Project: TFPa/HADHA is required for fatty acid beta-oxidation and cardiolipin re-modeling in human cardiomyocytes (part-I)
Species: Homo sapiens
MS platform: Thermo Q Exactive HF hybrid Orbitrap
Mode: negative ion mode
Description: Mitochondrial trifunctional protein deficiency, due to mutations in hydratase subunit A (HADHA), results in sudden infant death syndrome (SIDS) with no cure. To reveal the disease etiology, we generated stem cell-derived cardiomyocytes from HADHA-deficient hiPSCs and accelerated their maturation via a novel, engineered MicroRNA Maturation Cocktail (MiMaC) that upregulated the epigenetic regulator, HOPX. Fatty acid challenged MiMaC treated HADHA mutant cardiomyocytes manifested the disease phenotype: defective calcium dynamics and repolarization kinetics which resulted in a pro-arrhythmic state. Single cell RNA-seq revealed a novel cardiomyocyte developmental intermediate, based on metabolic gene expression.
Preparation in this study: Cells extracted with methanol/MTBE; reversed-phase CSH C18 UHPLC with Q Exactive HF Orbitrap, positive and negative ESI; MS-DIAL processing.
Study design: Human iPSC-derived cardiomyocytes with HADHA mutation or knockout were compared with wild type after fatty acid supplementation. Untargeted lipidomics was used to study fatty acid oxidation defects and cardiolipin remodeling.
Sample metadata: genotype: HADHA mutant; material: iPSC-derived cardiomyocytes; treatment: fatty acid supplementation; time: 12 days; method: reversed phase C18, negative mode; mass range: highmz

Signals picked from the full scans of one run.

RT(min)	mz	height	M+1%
12.05	1258.8919	3.2e4	108
12.05	1371.9476	1.9e4	113
12.06	1498.2183	2.1e4	-
12.08	1254.9028	2.5e4	54
12.08	1517.6466	2.3e4	-
12.09	1525.3570	1.7e4	70
12.10	1258.1280	4.2e4	104
12.11	1284.0794	2.9e4	-
12.11	1339.9988	4.9e4	-
12.11	1383.0020	2.0e4	90
12.11	1268.9101	1.8e4	-
12.12	1531.6618	2.0e4	-
12.12	1310.9524	2.0e4	-
12.12	1547.2347	1.8e4	-
12.13	1267.9251	2.2e4	-
12.13	1303.1563	1.9e4	-
12.13	1297.9476	4.0e4	-
12.13	1375.9771	1.9e4	-
12.13	1479.9898	2.2e4	-
12.15	1294.9514	1.3e5	98
12.15	1308.1579	6.9e4	-
12.15	1544.6743	4.5e4	99
12.15	1215.9658	4.3e4	-
12.15	1307.9677	3.7e4	118
12.15	1333.0948	3.5e4	29
12.15	1343.1078	3.5e4	-
12.15	1309.1452	3.4e4	30
12.15	1362.0173	3.2e4	-
12.15	1466.0570	3.2e4	-
12.15	1453.1475	3.1e4	76
12.15	1233.9843	3.1e4	-
12.15	1418.1482	2.7e4	-
12.15	1322.9721	2.3e4	-
12.15	1341.0091	2.2e4	-
12.15	1465.0479	1.9e4	-
12.15	1358.1333	1.8e4	-
12.15	1336.9997	1.4e5	103
12.15	1405.0790	9.4e4	-
12.15	1388.0476	7.9e4	-
12.15	1316.0146	7.6e4	100
12.15	1519.1671	7.2e4	-
12.15	1558.6896	4.5e4	112
12.15	1563.2052	3.0e4	-
12.15	1265.9197	2.8e4	115
12.15	1547.2109	2.3e4	-
12.15	1210.2442	2.1e4	89
12.15	1354.9923	2.1e4	79
12.15	1532.2311	2.1e4	-
12.15	1353.1287	1.9e4	-
12.15	1254.2739	1.8e4	73
12.17	1224.9391	5.5e4	-
12.17	1375.1466	5.1e4	-
12.17	1241.8691	4.4e4	97
12.17	1244.8692	3.7e4	-
12.17	1572.7040	2.9e4	-
12.17	1311.9381	2.8e4	82
12.17	1310.9182	2.6e4	-
12.17	1210.9214	2.6e4	-
12.17	1467.0679	2.5e4	-
12.17	1293.9418	2.3e4	-
12.17	1299.0993	2.3e4	-
12.17	1544.1931	2.2e4	-
12.17	1252.2891	1.9e4	-
12.17	1268.8858	1.9e4	-
12.17	1556.1242	1.9e4	-
12.17	1416.1473	3.2e4	-
12.17	1303.0604	3.1e4	-
12.18	1283.9018	6.0e4	-
12.18	1286.9154	4.2e4	71
12.18	1243.8684	4.2e4	-
12.18	1452.1458	3.5e4	-
12.18	1307.9000	3.3e4	-
12.18	1252.9690	2.7e4	39
12.18	1269.8919	2.5e4	-
12.18	1234.9870	2.4e4	-
12.18	1397.0307	2.1e4	-
12.18	1496.1403	2.0e4	-
12.18	1424.1143	1.9e4	-
12.18	1362.1634	1.8e4	74
12.18	1310.9460	2.4e4	-
12.19	1266.3043	1.8e4	-
12.19	1346.1754	1.9e4	107
12.20	1573.7073	3.1e4	58
12.20	1253.2944	2.1e4	-
12.21	1223.9418	5.5e4	-
12.21	1284.9175	5.5e4	-
12.21	1318.0141	5.4e4	-
12.21	1319.9732	3.7e4	-
12.21	1544.2425	3.6e4	-
12.21	1356.2019	2.7e4	107
12.21	1468.0743	2.5e4	-
12.21	1439.1237	2.4e4	-
12.21	1373.4305	2.3e4	-
12.21	1398.0300	2.3e4	-
12.21	1241.0433	2.1e4	-
12.21	1227.9442	2.1e4	-
12.21	1596.4762	2.0e4	100
12.21	1308.9003	2.9e4	74
12.21	1568.4470	1.9e4	115
12.22	1586.7205	5.0e4	110
